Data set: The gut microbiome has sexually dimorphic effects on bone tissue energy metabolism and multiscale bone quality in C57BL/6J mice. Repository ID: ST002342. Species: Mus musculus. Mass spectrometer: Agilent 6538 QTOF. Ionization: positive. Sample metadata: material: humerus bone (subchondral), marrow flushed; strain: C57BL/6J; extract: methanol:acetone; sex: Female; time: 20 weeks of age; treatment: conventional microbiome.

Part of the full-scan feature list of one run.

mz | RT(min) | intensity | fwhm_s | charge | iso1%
439.900 | 7.33 | 4.0e3 | 5 | - | -
645.875 | 7.33 | 2.8e3 | 5 | - | -
120.964 | 7.36 | 4.7e3 | 45 | - | -
232.886 | 7.36 | 2.7e3 | 69 | - | -
102.940 | 7.36 | 2.5e3 | 18 | - | -
159.965 | 7.36 | 2.4e3 | 15 | - | -
124.191 | 7.38 | 1.7e3 | 23 | - | -
198.125 | 7.38 | 1.7e3 | 12 | - | -
114.088 | 7.38 | 1.6e3 | 12 | - | -
105.940 | 7.40 | 2.4e3 | 20 | - | -
128.140 | 7.40 | 1.3e3 | 11 | - | -
334.841 | 7.42 | 2.0e3 | 14 | - | -
124.256 | 7.42 | 1.7e3 | 22 | - | -
124.163 | 7.45 | 3.2e3 | 35 | - | -
262.918 | 7.45 | 2.1e3 | 30 | - | -
206.885 | 7.45 | 1.9e3 | 41 | - | -
124.183 | 7.45 | 1.8e3 | 11 | - | -
141.978 | 7.45 | 1.6e3 | 23 | - | -
292.869 | 7.47 | 1.9e3 | 14 | - | -
182.958 | 7.47 | 1.5e3 | 10 | - | -
256.902 | 7.49 | 2.9e3 | 86 | - | -
295.147 | 7.49 | 2.6e3 | 23 | - | -
305.154 | 7.49 | 2.1e3 | 8 | - | -
142.974 | 7.52 | 5.5e3 | 157 | - | -
454.572 | 7.52 | 3.8e3 | 7 | - | -
670.365 | 7.54 | 4.7e3 | 8 | 2 | 58
125.964 | 7.54 | 2.4e3 | 18 | - | -
324.886 | 7.54 | 2.2e3 | 40 | - | -
131.959 | 7.56 | 2.0e3 | 64 | - | -
124.222 | 7.56 | 1.5e3 | 12 | - | -
205.905 | 7.58 | 5.2e3 | 109 | - | -
236.851 | 7.58 | 2.3e3 | 30 | - | -
437.183 | 7.58 | 1.7e3 | 18 | - | -
166.133 | 7.61 | 2.8e3 | 10 | - | -
221.874 | 7.61 | 2.5e3 | 75 | - | -
282.902 | 7.61 | 2.2e3 | 22 | - | -
220.932 | 7.61 | 2.1e3 | 41 | - | -
292.875 | 7.61 | 1.9e3 | 8 | - | -
222.854 | 7.61 | 1.7e3 | 14 | - | -
125.134 | 7.61 | 1.1e3 | 10 | - | -
160.982 | 7.63 | 5.3e3 | 98 | - | -
140.915 | 7.65 | 4.1e3 | 69 | - | -
159.965 | 7.65 | 2.4e3 | 18 | - | -
292.869 | 7.65 | 2.2e3 | 26 | - | -
257.242 | 7.65 | 1.9e3 | 11 | - | -
308.841 | 7.65 | 1.6e3 | 11 | - | -
220.860 | 7.67 | 3.2e3 | 46 | - | -
318.871 | 7.67 | 3.2e3 | 71 | - | -
193.928 | 7.70 | 2.5e3 | 15 | - | -
226.158 | 7.70 | 2.1e3 | 7 | - | -
144.990 | 7.70 | 1.7e3 | 29 | - | -
193.967 | 7.70 | 1.7e3 | 12 | - | -
125.984 | 7.72 | 4.0e3 | 127 | - | -
692.378 | 7.72 | 3.0e3 | 7 | - | -
288.918 | 7.72 | 3.0e3 | 143 | - | -
161.981 | 7.72 | 1.8e3 | 10 | - | -
305.148 | 7.74 | 1.9e3 | 25 | - | -
124.202 | 7.76 | 1.7e3 | 25 | - | -
226.152 | 7.79 | 2.2e3 | 11 | - | -
124.237 | 7.79 | 1.5e3 | 11 | - | -
116.106 | 7.81 | 1.5e3 | 8 | - | -
130.155 | 7.83 | 1.7e3 | 53 | - | -
105.940 | 7.86 | 2.7e3 | 11 | - | -
161.977 | 7.88 | 1.8e3 | 57 | - | -
334.841 | 7.88 | 1.8e3 | 46 | - | -
124.210 | 7.88 | 1.6e3 | 8 | - | -
124.245 | 7.88 | 1.6e3 | 11 | - | -
102.007 | 7.88 | 1.3e3 | 23 | - | -
141.953 | 7.90 | 5.5e3 | 52 | - | -
152.901 | 7.90 | 3.3e3 | 215 | - | -
223.030 | 7.90 | 2.1e3 | 19 | - | -
124.191 | 7.90 | 1.5e3 | 42 | - | -
139.984 | 7.90 | 1.4e3 | 11 | - | -
245.013 | 7.92 | 3.7e3 | 23 | - | -
178.884 | 7.92 | 3.2e3 | 18 | - | -
174.143 | 7.92 | 2.7e3 | 396 | - | -
101.990 | 7.92 | 2.7e3 | 238 | - | -
123.007 | 7.92 | 2.4e3 | 237 | - | -
126.089 | 7.95 | 2.0e3 | 15 | - | -
120.933 | 7.97 | 4.8e3 | 26 | - | -
144.923 | 7.97 | 2.8e3 | 31 | - | -
236.851 | 7.99 | 2.7e3 | 44 | - | -
102.923 | 7.99 | 2.6e3 | 20 | - | -
124.160 | 7.99 | 2.5e3 | 11 | - | -
220.932 | 7.99 | 2.3e3 | 27 | - | -
110.956 | 7.99 | 2.1e3 | 18 | - | -
102.088 | 7.99 | 1.4e3 | 15 | - | -
125.134 | 7.99 | 1.1e3 | 15 | - | -
248.893 | 8.01 | 3.1e3 | 119 | - | -
149.935 | 8.01 | 2.7e3 | 19 | - | -
197.891 | 8.01 | 2.3e3 | 30 | - | -
162.939 | 8.01 | 2.0e3 | 34 | - | -
124.287 | 8.01 | 1.4e3 | 15 | - | -
113.939 | 8.04 | 4.0e3 | 19 | - | -
201.883 | 8.04 | 3.6e3 | 108 | - | -
174.874 | 8.04 | 3.5e3 | 108 | - | -
158.959 | 8.08 | 2.1e3 | 25 | - | -
110.970 | 8.08 | 1.8e3 | 12 | - | -
124.163 | 8.11 | 2.6e3 | 11 | - | -
197.886 | 8.11 | 2.2e3 | 14 | - | -
295.188 | 8.11 | 2.1e3 | 16 | - | -
124.253 | 8.11 | 1.6e3 | 7 | - | -
413.261 | 8.11 | 1.6e3 | 15 | - | -
272.873 | 8.13 | 2.0e3 | 74 | - | -
172.861 | 8.15 | 2.0e3 | 23 | - | -
166.128 | 8.17 | 3.2e3 | 86 | - | -
305.154 | 8.17 | 2.1e3 | 52 | - | -
104.951 | 8.17 | 1.8e3 | 33 | - | -
124.311 | 8.17 | 1.1e3 | 7 | - | -
246.857 | 8.20 | 2.8e3 | 80 | - | -
102.937 | 8.20 | 2.8e3 | 49 | - | -
118.964 | 8.20 | 1.6e3 | 20 | - | -
117.957 | 8.22 | 2.0e3 | 20 | - | -
125.960 | 8.22 | 1.9e3 | 20 | - | -
111.965 | 8.22 | 1.9e3 | 20 | - | -
126.997 | 8.22 | 1.9e3 | 14 | - | -
178.889 | 8.24 | 2.2e3 | 8 | - | -
220.880 | 8.26 | 3.8e3 | 19 | - | -
513.610 | 8.26 | 2.7e3 | 7 | - | -
226.152 | 8.26 | 2.2e3 | 94 | - | -
134.887 | 8.29 | 3.7e3 | 26 | - | -
220.875 | 8.29 | 3.2e3 | 12 | - | -
159.965 | 8.29 | 2.0e3 | 22 | - | -
110.974 | 8.29 | 1.5e3 | 10 | - | -
139.104 | 8.33 | 3.1e3 | 26 | - | -
324.886 | 8.33 | 1.8e3 | 11 | - | -
124.202 | 8.33 | 1.6e3 | 14 | - | -
158.946 | 8.36 | 2.3e3 | 50 | - | -
124.264 | 8.36 | 1.4e3 | 10 | - | -
1559.897 | 8.36 | 1.2e3 | 10 | - | -
134.891 | 8.38 | 3.6e3 | 84 | - | -
198.125 | 8.38 | 1.7e3 | 38 | - | -
124.253 | 8.40 | 1.4e3 | 18 | - | -
141.957 | 8.42 | 5.2e3 | 19 | - | -
126.089 | 8.42 | 2.2e3 | 98 | - | -
193.923 | 8.45 | 3.0e3 | 27 | - | -
161.977 | 8.45 | 2.4e3 | 29 | - | -
527.951 | 8.47 | 3.3e3 | 7 | - | -
217.103 | 8.49 | 4.9e3 | 84 | - | -
241.877 | 8.49 | 1.8e3 | 5 | - | -
262.918 | 8.51 | 2.1e3 | 82 | - | -
172.856 | 8.51 | 2.0e3 | 25 | - | -
149.935 | 8.51 | 1.9e3 | 22 | - | -
124.183 | 8.51 | 1.7e3 | 27 | - | -
100.932 | 8.54 | 2.6e3 | 14 | - | -
125.964 | 8.54 | 1.6e3 | 19 | - | -
151.126 | 8.54 | 1.6e3 | 12 | - | -
292.869 | 8.54 | 1.5e3 | 11 | - | -
102.937 | 8.56 | 2.7e3 | 65 | - | -
215.119 | 8.56 | 2.1e3 | 64 | - | -
124.214 | 8.56 | 1.3e3 | 14 | - | -
124.342 | 8.56 | 1.1e3 | 14 | - | -
295.188 | 8.58 | 1.7e3 | 64 | - | -
144.923 | 8.60 | 1.9e3 | 23 | - | -
437.183 | 8.60 | 1.7e3 | 18 | - | -
120.933 | 8.60 | 1.7e3 | 14 | - | -
111.965 | 8.60 | 1.5e3 | 38 | - | -
144.990 | 8.60 | 1.4e3 | 11 | - | -
542.959 | 8.63 | 2.8e3 | 7 | - | -
130.155 | 8.65 | 1.9e3 | 74 | - | -
220.932 | 8.65 | 1.7e3 | 19 | - | -
131.959 | 8.65 | 1.5e3 | 34 | - | -
194.932 | 8.65 | 1.2e3 | 11 | - | -
220.880 | 8.67 | 2.8e3 | 25 | - | -
128.956 | 8.67 | 2.8e3 | 16 | - | -
112.939 | 8.67 | 2.0e3 | 14 | - | -
282.902 | 8.67 | 1.6e3 | 10 | - | -
124.284 | 8.67 | 1.5e3 | 10 | - | -
193.972 | 8.67 | 1.2e3 | 10 | - | -
130.998 | 8.70 | 1.8e3 | 41 | - | -
133.964 | 8.70 | 1.6e3 | 25 | - | -
120.964 | 8.72 | 5.2e3 | 15 | - | -
110.941 | 8.72 | 4.9e3 | 210 | - | -
136.057 | 8.72 | 3.5e3 | 67 | - | -
232.886 | 8.72 | 1.9e3 | 31 | - | -
217.097 | 8.74 | 4.1e3 | 16 | - | -
220.860 | 8.74 | 2.2e3 | 57 | - | -
124.175 | 8.74 | 1.6e3 | 30 | - | -
175.118 | 8.74 | 1.6e3 | 16 | - | -
148.089 | 8.74 | 9.7e2 | 8 | - | -
158.946 | 8.76 | 1.4e3 | 10 | - | -
557.299 | 8.79 | 3.9e3 | 5 | 3 | 57
110.970 | 8.79 | 1.6e3 | 20 | - | -
221.874 | 8.81 | 1.8e3 | 31 | - | -
126.997 | 8.83 | 2.0e3 | 35 | - | -
241.877 | 8.85 | 1.4e3 | 11 | - | -
437.190 | 8.88 | 1.6e3 | 31 | - | -
124.202 | 8.88 | 1.3e3 | 26 | - | -
115.960 | 8.90 | 5.1e3 | 30 | - | -
120.964 | 8.90 | 5.0e3 | 18 | - | -
100.928 | 8.90 | 2.7e3 | 56 | - | -
104.954 | 8.90 | 1.5e3 | 16 | - | -
124.229 | 8.90 | 1.2e3 | 14 | - | -
120.968 | 8.92 | 5.5e3 | 20 | - | -
143.995 | 8.92 | 4.3e3 | 95 | - | -
305.154 | 8.92 | 1.6e3 | 15 | - | -
114.088 | 8.92 | 1.3e3 | 12 | - | -
139.104 | 8.95 | 3.0e3 | 31 | - | -
305.148 | 8.95 | 2.1e3 | 33 | - | -
571.976 | 8.97 | 3.6e3 | 7 | - | -
132.899 | 8.97 | 1.3e3 | 29 | - | -
108.957 | 8.99 | 5.5e3 | 211 | - | -
126.961 | 8.99 | 5.3e3 | 15 | - | -
220.875 | 8.99 | 3.2e3 | 33 | - | -
128.948 | 9.01 | 2.9e3 | 27 | - | -
213.881 | 9.01 | 1.8e3 | 14 | - | -
194.932 | 9.01 | 1.6e3 | 82 | - | -
141.953 | 9.04 | 5.2e3 | 106 | - | -
193.928 | 9.04 | 3.1e3 | 40 | - | -
193.923 | 9.06 | 3.0e3 | 18 | - | -
120.903 | 9.08 | 1.7e3 | 11 | - | -
175.915 | 9.10 | 4.0e3 | 154 | - | -
334.841 | 9.10 | 1.6e3 | 23 | - | -
586.649 | 9.13 | 2.9e3 | 8 | - | -
139.117 | 9.13 | 1.7e3 | 15 | - | -
353.263 | 9.13 | 1.5e3 | 15 | - | -
135.923 | 9.15 | 1.1e3 | 18 | - | -
128.960 | 9.17 | 2.6e3 | 26 | - | -
140.915 | 9.17 | 1.7e3 | 7 | - | -
125.964 | 9.17 | 1.5e3 | 22 | - | -
113.939 | 9.20 | 3.1e3 | 52 | - | -
324.886 | 9.20 | 1.4e3 | 34 | - | -
118.964 | 9.20 | 1.3e3 | 22 | - | -
104.104 | 9.22 | 4.2e3 | 14 | - | -
262.918 | 9.22 | 1.8e3 | 101 | - | -
258.107 | 9.24 | 1.6e3 | 7 | - | -
172.856 | 9.26 | 1.9e3 | 19 | - | -
120.968 | 9.29 | 5.2e3 | 7 | - | -
601.329 | 9.29 | 2.8e3 | 5 | 3 | 66
213.886 | 9.29 | 2.3e3 | 20 | - | -
124.218 | 9.29 | 1.1e3 | 14 | - | -
104.954 | 9.33 | 1.8e3 | 23 | - | -
134.891 | 9.35 | 4.0e3 | 65 | - | -
243.936 | 9.35 | 1.5e3 | 16 | - | -
110.970 | 9.35 | 1.4e3 | 16 | - | -
131.959 | 9.35 | 1.2e3 | 11 | - | -
124.202 | 9.35 | 1.1e3 | 11 | - | -
120.964 | 9.38 | 5.0e3 | 20 | - | -
160.947 | 9.38 | 1.6e3 | 7 | - | -
437.183 | 9.40 | 1.2e3 | 10 | - | -
137.106 | 9.42 | 5.3e3 | 74 | - | -
220.932 | 9.42 | 1.7e3 | 14 | - | -
172.861 | 9.44 | 1.8e3 | 11 | - | -
282.856 | 9.44 | 1.4e3 | 18 | - | -
353.256 | 9.44 | 1.2e3 | 10 | - | -
134.887 | 9.47 | 2.9e3 | 10 | - | -
158.946 | 9.47 | 2.0e3 | 104 | - | -
116.951 | 9.47 | 1.4e3 | 10 | - | -
318.871 | 9.47 | 1.3e3 | 16 | - | -
144.923 | 9.49 | 1.2e3 | 11 | - | -
124.307 | 9.49 | 1.0e3 | 19 | - | -
111.943 | 9.51 | 5.1e3 | 15 | - | -
159.965 | 9.51 | 1.6e3 | 14 | - | -
106.001 | 9.51 | 1.6e3 | 26 | - | -
116.102 | 9.51 | 1.2e3 | 11 | - | -
232.886 | 9.51 | 1.2e3 | 16 | - | -
128.960 | 9.54 | 2.4e3 | 25 | - | -
282.897 | 9.54 | 1.4e3 | 10 | - | -
102.053 | 9.54 | 1.0e3 | 12 | - | -
217.097 | 9.58 | 3.9e3 | 8 | - | -
193.923 | 9.60 | 3.0e3 | 83 | - | -
112.976 | 9.60 | 1.8e3 | 16 | - | -
272.873 | 9.60 | 1.5e3 | 15 | - | -
220.927 | 9.65 | 1.8e3 | 18 | - | -
289.119 | 9.65 | 1.4e3 | 10 | - | -
162.939 | 9.65 | 1.2e3 | 12 | - | -
104.954 | 9.65 | 9.9e2 | 8 | - | -
128.948 | 9.67 | 2.8e3 | 7 | - | -
140.915 | 9.67 | 2.1e3 | 53 | - | -
113.935 | 9.69 | 3.2e3 | 50 | - | -
178.884 | 9.69 | 1.9e3 | 25 | - | -
172.856 | 9.69 | 1.5e3 | 33 | - | -
161.977 | 9.72 | 1.9e3 | 79 | - | -
131.959 | 9.72 | 1.4e3 | 7 | - | -
105.940 | 9.74 | 2.6e3 | 12 | - | -
140.915 | 9.74 | 2.1e3 | 53 | - | -
139.117 | 9.74 | 1.5e3 | 27 | - | -
120.968 | 9.76 | 4.4e3 | 11 | - | -
144.923 | 9.76 | 1.6e3 | 7 | - | -
141.933 | 9.76 | 1.5e3 | 12 | - | -
123.027 | 9.76 | 1.2e3 | 7 | - | -
297.164 | 9.76 | 9.9e2 | 8 | - | -
162.123 | 9.79 | 2.5e3 | 10 | - | -
132.899 | 9.81 | 1.7e3 | 74 | - | -
116.970 | 9.81 | 1.5e3 | 53 | - | -
285.276 | 9.81 | 1.4e3 | 8 | - | -
120.964 | 9.83 | 5.3e3 | 18 | - | -
102.940 | 9.83 | 1.8e3 | 20 | - | -
124.183 | 9.83 | 1.2e3 | 29 | - | -
220.932 | 9.85 | 1.4e3 | 8 | - | -
1559.910 | 9.85 | 1.4e3 | 212 | - | -
353.263 | 9.88 | 1.9e3 | 15 | - | -
220.880 | 9.90 | 3.1e3 | 63 | - | -
122.141 | 9.90 | 1.0e3 | 46 | - | -
124.160 | 9.92 | 1.8e3 | 30 | - | -
124.175 | 9.92 | 1.3e3 | 45 | - | -
213.886 | 9.94 | 2.4e3 | 14 | - | -
116.947 | 9.94 | 1.7e3 | 53 | - | -
301.134 | 9.94 | 1.2e3 | 31 | - | -
120.907 | 9.94 | 1.2e3 | 16 | - | -
111.943 | 9.97 | 4.4e3 | 11 | - | -
166.133 | 9.97 | 2.5e3 | 19 | - | -
124.202 | 9.97 | 1.1e3 | 19 | - | -
124.249 | 9.99 | 9.9e2 | 8 | - | -
120.968 | 10.01 | 4.0e3 | 15 | - | -
220.854 | 10.01 | 1.6e3 | 12 | - | -
124.198 | 10.01 | 1.3e3 | 10 | - | -
124.280 | 10.01 | 1.0e3 | 10 | - | -
204.889 | 10.04 | 2.6e3 | 11 | - | -
148.906 | 10.04 | 1.1e3 | 20 | - | -
102.937 | 10.06 | 1.8e3 | 14 | - | -
124.256 | 10.06 | 1.0e3 | 8 | - | -
220.875 | 10.08 | 2.2e3 | 14 | - | -
132.063 | 10.08 | 1.4e3 | 12 | - | -
324.886 | 10.10 | 1.3e3 | 23 | - | -
305.154 | 10.13 | 1.6e3 | 25 | - | -
159.965 | 10.13 | 1.3e3 | 26 | - | -
123.054 | 10.13 | 1.2e3 | 11 | - | -
118.964 | 10.13 | 1.1e3 | 12 | - | -
213.886 | 10.15 | 2.0e3 | 33 | - | -
125.960 | 10.15 | 1.3e3 | 11 | - | -
124.191 | 10.15 | 1.1e3 | 14 | - | -
126.997 | 10.17 | 2.0e3 | 53 | - | -
197.915 | 10.17 | 1.4e3 | 8 | - | -
226.152 | 10.19 | 1.5e3 | 23 | - | -
175.118 | 10.19 | 1.5e3 | 12 | - | -
318.871 | 10.19 | 1.2e3 | 23 | - | -
126.965 | 10.22 | 4.0e3 | 18 | - | -
121.086 | 10.22 | 2.1e3 | 105 | - | -
111.965 | 10.22 | 1.7e3 | 29 | - | -
226.158 | 10.22 | 1.4e3 | 12 | - | -
128.960 | 10.24 | 2.3e3 | 11 | - | -
162.123 | 10.24 | 1.7e3 | 16 | - | -
282.902 | 10.24 | 1.0e3 | 14 | - | -
141.953 | 10.26 | 3.6e3 | 74 | - | -
128.948 | 10.26 | 2.5e3 | 41 | - | -
161.981 | 10.26 | 1.6e3 | 14 | - | -
139.117 | 10.26 | 1.4e3 | 26 | - | -
353.263 | 10.26 | 1.4e3 | 15 | - | -
158.972 | 10.26 | 1.1e3 | 15 | - | -
158.959 | 10.28 | 2.0e3 | 120 | - | -
217.103 | 10.31 | 4.7e3 | 76 | - | -
132.063 | 10.31 | 1.5e3 | 15 | - | -
124.163 | 10.31 | 1.4e3 | 14 | - | -
124.218 | 10.31 | 8.6e2 | 12 | - | -
197.910 | 10.33 | 1.5e3 | 19 | - | -
116.928 | 10.35 | 1.4e3 | 14 | - | -
111.940 | 10.38 | 3.2e3 | 46 | - | -
124.260 | 10.38 | 9.4e2 | 10 | - | -
166.128 | 10.40 | 2.6e3 | 35 | - | -
113.939 | 10.40 | 1.5e3 | 11 | - | -
137.962 | 10.42 | 4.2e3 | 74 | - | -
285.271 | 10.42 | 2.3e3 | 27 | - | -
139.104 | 10.42 | 2.0e3 | 33 | - | -
200.852 | 10.42 | 1.9e3 | 67 | - | -
226.152 | 10.42 | 1.4e3 | 29 | - | -
110.970 | 10.42 | 1.3e3 | 10 | - | -
172.856 | 10.42 | 1.0e3 | 8 | - | -
241.877 | 10.44 | 2.0e3 | 64 | - | -
237.869 | 10.44 | 1.1e3 | 8 | - | -
231.900 | 10.47 | 3.6e3 | 10 | - | -
215.124 | 10.47 | 1.7e3 | 26 | - | -
266.880 | 10.47 | 1.0e3 | 8 | - | -
120.964 | 10.49 | 4.5e3 | 19 | - | -
120.078 | 10.49 | 1.1e3 | 11 | - | -
243.936 | 10.51 | 1.7e3 | 90 | - | -
201.883 | 10.53 | 1.9e3 | 42 | - | -
137.102 | 10.56 | 4.3e3 | 10 | - | -
102.940 | 10.56 | 2.6e3 | 15 | - | -
113.935 | 10.60 | 2.1e3 | 25 | - | -
137.126 | 10.60 | 1.1e3 | 14 | - | -
305.154 | 10.63 | 1.9e3 | 18 | - | -
324.886 | 10.63 | 1.1e3 | 12 | - | -
144.990 | 10.63 | 1.0e3 | 10 | - | -
126.965 | 10.65 | 3.4e3 | 25 | - | -
128.960 | 10.65 | 1.7e3 | 50 | - | -
137.106 | 10.67 | 4.1e3 | 35 | - | -
220.875 | 10.67 | 2.3e3 | 27 | - | -
220.932 | 10.67 | 1.3e3 | 22 | - | -
161.977 | 10.69 | 1.9e3 | 14 | - | -
110.974 | 10.69 | 1.1e3 | 15 | - | -
178.884 | 10.69 | 1.1e3 | 11 | - | -
217.097 | 10.72 | 4.4e3 | 7 | - | -
124.175 | 10.72 | 1.2e3 | 27 | - | -
115.956 | 10.74 | 3.9e3 | 54 | - | -
105.940 | 10.74 | 1.6e3 | 20 | - | -
120.078 | 10.74 | 1.3e3 | 10 | - | -
324.892 | 10.74 | 1.1e3 | 27 | - | -
318.871 | 10.76 | 1.3e3 | 19 | - | -
194.932 | 10.76 | 1.2e3 | 45 | - | -
213.886 | 10.78 | 2.0e3 | 34 | - | -
141.933 | 10.78 | 1.2e3 | 18 | - | -
243.888 | 10.78 | 1.1e3 | 14 | - | -
237.869 | 10.81 | 9.7e2 | 15 | - | -
179.904 | 10.81 | 8.9e2 | 12 | - | -
221.874 | 10.83 | 1.1e3 | 15 | - | -
285.276 | 10.85 | 1.6e3 | 18 | - | -
123.054 | 10.85 | 1.1e3 | 15 | - | -
100.984 | 10.85 | 1.1e3 | 10 | - | -
102.053 | 10.88 | 2.0e3 | 79 | - | -
